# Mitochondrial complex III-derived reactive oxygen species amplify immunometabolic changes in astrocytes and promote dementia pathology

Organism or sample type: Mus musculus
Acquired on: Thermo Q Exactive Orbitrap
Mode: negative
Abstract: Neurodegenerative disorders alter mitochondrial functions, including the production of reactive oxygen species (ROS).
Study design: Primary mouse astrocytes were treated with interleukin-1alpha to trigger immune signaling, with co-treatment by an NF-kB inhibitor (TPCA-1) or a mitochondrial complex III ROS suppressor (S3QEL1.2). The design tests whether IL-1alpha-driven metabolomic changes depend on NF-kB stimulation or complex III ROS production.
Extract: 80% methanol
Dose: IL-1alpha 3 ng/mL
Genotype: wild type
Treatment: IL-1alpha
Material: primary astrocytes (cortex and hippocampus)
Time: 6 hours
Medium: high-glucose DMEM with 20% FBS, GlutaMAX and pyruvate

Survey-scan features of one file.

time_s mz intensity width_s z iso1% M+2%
516 152.023 2.9e4 23 - - -
516 569.049 2.8e4 18 - - -
516 400.996 2.4e4 21 - - -
517 285.026 1.8e5 158 - - -
517 507.042 1.2e5 24 - - -
517 155.010 9.9e4 16 - - -
517 591.013 6.7e4 20 - - -
517 310.096 4.0e4 14 - - -
517 593.011 3.3e4 20 - - -
517 531.004 3.2e4 21 - - -
517 651.021 2.9e4 16 - - -
517 293.038 2.8e4 16 - - -
517 383.029 2.7e4 38 - - -
517 463.008 2.5e4 25 - - -
517 118.030 2.5e4 9 - - -
518 425.040 3.0e5 29 - - -
518 284.030 2.0e5 159 - - -
518 301.026 5.6e4 94 - - -
518 568.052 2.9e4 24 - - -
519 299.002 7.1e4 118 - - -
519 366.033 6.9e4 113 - - -
519 381.003 5.5e4 111 1 26 -
519 135.050 3.1e4 106 - - -
519 303.023 2.7e4 20 - - -
519 330.022 2.6e4 13 - - -
521 188.010 1.1e5 21 1 16 -
521 402.974 3.6e4 24 - - -
521 592.014 3.3e4 21 - - -
522 127.001 3.0e5 15 - - -
522 194.906 1.4e5 15 - - -
522 189.007 1.3e5 20 - - -
522 269.013 1.0e5 16 - - -
522 329.021 6.7e4 16 - - -
522 235.953 4.4e4 34 - - -
522 508.044 4.0e4 21 - - -
522 114.936 3.3e4 25 - - -
522 172.994 3.3e4 8 - - -
522 351.015 2.9e4 11 - - -
522 448.036 2.3e4 16 - - -
523 133.052 3.9e4 58 - - -
523 523.017 2.3e4 11 - - -
524 258.182 2.7e4 8 - - -
524 322.045 2.3e4 10 - - -
524 262.036 2.3e4 16 - - -
526 187.109 4.3e4 15 - - -
526 140.986 3.4e4 24 - - -
526 195.906 2.4e4 11 - - -
527 201.113 3.0e4 54 - - -
527 441.014 2.4e4 36 - - -
528 180.033 1.7e5 20 - - -
528 208.934 3.4e4 10 - - -
528 253.018 2.5e4 21 - - -
529 220.119 2.7e5 14 1 10 -
529 146.082 1.4e5 14 - - -
529 361.007 4.1e4 7 - - -
529 362.131 4.0e4 16 - - -
529 163.015 3.7e4 123 - - -
529 116.043 3.4e4 110 - - -
529 117.929 2.7e4 36 - - -
529 425.053 2.7e4 21 - - -
529 545.069 2.7e4 23 - - -
529 359.023 2.3e4 7 - - -
531 92.975 2.4e5 244 - - -
531 217.003 1.5e5 162 - - -
531 404.060 7.6e4 23 - - -
531 313.026 4.8e4 26 - - -
531 485.063 4.1e4 27 - - -
531 195.045 3.7e4 11 - - -
531 426.063 3.5e4 25 - - -
531 181.025 3.1e4 30 - - -
531 395.029 2.9e4 27 - - -
531 341.171 2.7e4 7 - - -
531 325.039 2.5e4 18 - - -
531 169.050 2.2e4 47 - - -
532 153.017 9.4e4 23 - - -
532 282.033 6.9e4 23 - - -
532 225.061 3.2e4 22 - - -
532 215.041 3.0e4 16 - - -
532 277.073 2.4e4 12 - - -
533 213.025 8.0e4 18 - - -
533 308.098 6.8e4 11 - - -
533 278.124 3.9e4 36 - - -
533 132.066 3.8e4 20 - - -
533 180.077 3.2e4 17 - - -
533 225.055 2.7e4 10 - - -
533 236.077 2.4e4 12 - - -
533 160.040 2.3e4 26 - - -
534 281.107 2.2e5 7 1 12 -
534 263.097 2.0e5 13 - - -
534 425.177 1.5e5 9 1 27 -
534 158.910 1.2e5 9 - - -
534 360.097 1.1e5 7 - - -
534 159.015 9.5e4 31 - - -
534 485.199 7.6e4 7 1 28 -
534 304.125 7.2e4 10 - - -
534 180.075 6.5e4 15 - - -
534 263.072 6.1e4 15 - - -
534 278.043 5.7e4 17 - - -
534 425.190 5.3e4 9 - - -
534 507.181 4.3e4 7 - - -
